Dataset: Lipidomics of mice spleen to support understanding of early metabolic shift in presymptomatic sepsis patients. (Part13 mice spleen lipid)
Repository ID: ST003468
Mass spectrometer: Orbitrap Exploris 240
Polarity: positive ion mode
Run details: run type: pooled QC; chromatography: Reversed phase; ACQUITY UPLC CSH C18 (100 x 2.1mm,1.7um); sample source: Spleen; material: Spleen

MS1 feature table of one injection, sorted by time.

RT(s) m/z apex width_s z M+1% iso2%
635 685.436 5.4e6 10 1 50 -
635 1343.930 2.6e6 7 - - -
635 706.496 2.2e6 7 - - -
635 344.976 1.1e6 3 - - -
635 1398.990 4.4e6 8 1 93 40
635 701.410 4.1e6 8 1 41 -
635 926.268 3.0e6 33 - - -
635 1100.267 2.9e6 11 - - -
635 744.554 2.8e6 12 1 46 -
635 751.560 2.3e6 10 - - -
635 1103.265 1.6e6 8 1 87 -
635 703.214 1.1e6 49 - - -
635 663.491 8.5e5 5 - - -
635 778.246 7.3e5 4 - - -
636 797.625 2.5e6 12 - - -
637 794.569 6.5e6 9 1 54 14
637 982.314 7.8e5 5 - - -
637 930.248 5.5e5 4 - - -
637 816.551 5.3e5 5 - - -
637 1162.231 8.5e5 5 - - -
637 684.203 7.4e5 8 - - -
637 719.579 5.6e5 5 - - -
638 796.621 4.2e6 14 - - -
638 702.214 1.5e6 62 - - -
639 949.199 1.4e6 9 - - -
639 820.623 1.1e6 12 1 52 -
639 952.196 9.1e5 4 - - -
639 744.260 6.2e5 14 - - -
639 537.535 5.6e5 4 - - -
640 777.234 9.0e5 21 - - -
640 810.602 5.9e5 16 - - -
640 1007.165 5.9e5 9 - - -
640 554.176 8.2e5 68 - - -
641 950.200 8.7e5 10 - - -
642 1042.298 2.2e6 7 1 62 36
642 1005.166 6.4e5 10 1 90 -
642 1011.252 6.2e5 8 - - -
642 821.278 5.3e5 14 1 37 -
643 1012.261 3.6e6 9 1 94 89
643 1040.306 2.3e6 5 - - -
643 936.305 6.7e5 8 1 68 -
643 540.535 6.3e5 10 - - -
643 1010.251 5.8e5 8 - - -
644 951.199 9.6e5 12 - - -
644 1017.261 5.1e5 10 - - -
646 1041.333 1.3e6 26 - - -
646 744.590 8.3e5 11 1 42 -
647 629.196 6.3e5 116 - - -
650 1043.330 6.7e5 11 - - -
650 1120.220 5.2e5 12 - - -
650 776.236 6.8e5 9 - - -
651 822.637 2.4e6 14 1 55 -
652 862.251 3.0e6 10 - - -
652 742.572 6.7e5 14 1 44 -
652 855.150 1.5e6 11 - - -
652 856.150 1.3e6 9 1 87 49
653 817.193 1.3e6 11 1 81 66
654 863.252 2.7e6 10 1 83 -
654 910.217 1.5e6 11 1 87 70
654 634.541 1.3e6 10 1 48 -
654 876.267 1.2e6 11 1 89 -
655 1104.170 2.0e6 16 1 109 109
655 774.601 1.8e6 22 1 48 -
655 639.496 7.9e5 9 1 44 -
655 837.620 5.3e5 12 - - -
656 655.470 9.2e5 9 1 37 -
656 766.535 6.9e5 11 1 44 -
657 836.616 9.7e5 11 - - -
657 1132.201 7.0e5 10 1 97 105
657 1161.233 1.0e6 12 1 93 67
657 1160.232 8.5e5 11 - - -
657 1042.337 7.5e5 18 - - -
658 794.607 8.6e5 11 - - -
659 878.245 4.9e6 10 1 84 67
659 814.623 1.2e6 12 1 24 -
659 882.242 9.6e5 10 1 40 23
661 881.244 2.0e6 10 - - -
661 774.540 7.5e5 11 1 46 -
661 801.161 6.2e5 11 - - -
661 798.541 5.0e5 10 1 59 -
662 802.163 5.1e5 11 - - -
665 670.188 6.6e6 10 1 59 47
666 774.253 5.3e6 10 1 73 55
666 1178.188 7.1e5 11 1 112 -
667 996.237 1.1e6 9 1 92 -
667 768.589 1.1e6 14 - - -
667 1071.218 5.9e5 10 - - -
667 720.294 5.1e5 10 1 66 59
668 968.206 5.9e6 10 1 89 90
668 1024.268 6.9e5 9 1 83 59
669 1049.203 3.5e6 28 1 43 -
669 1104.264 1.8e6 23 - - -
669 1067.132 8.5e5 26 1 70 51
669 1066.134 7.5e5 28 - - -
670 1086.250 1.8e6 24 1 98 94
670 1257.187 5.1e5 107 - - -
671 1100.266 5.0e6 24 1 96 92
671 1105.263 8.9e5 22 - - -
671 1051.202 5.4e5 13 - - -
672 1065.133 8.3e5 26 - - -
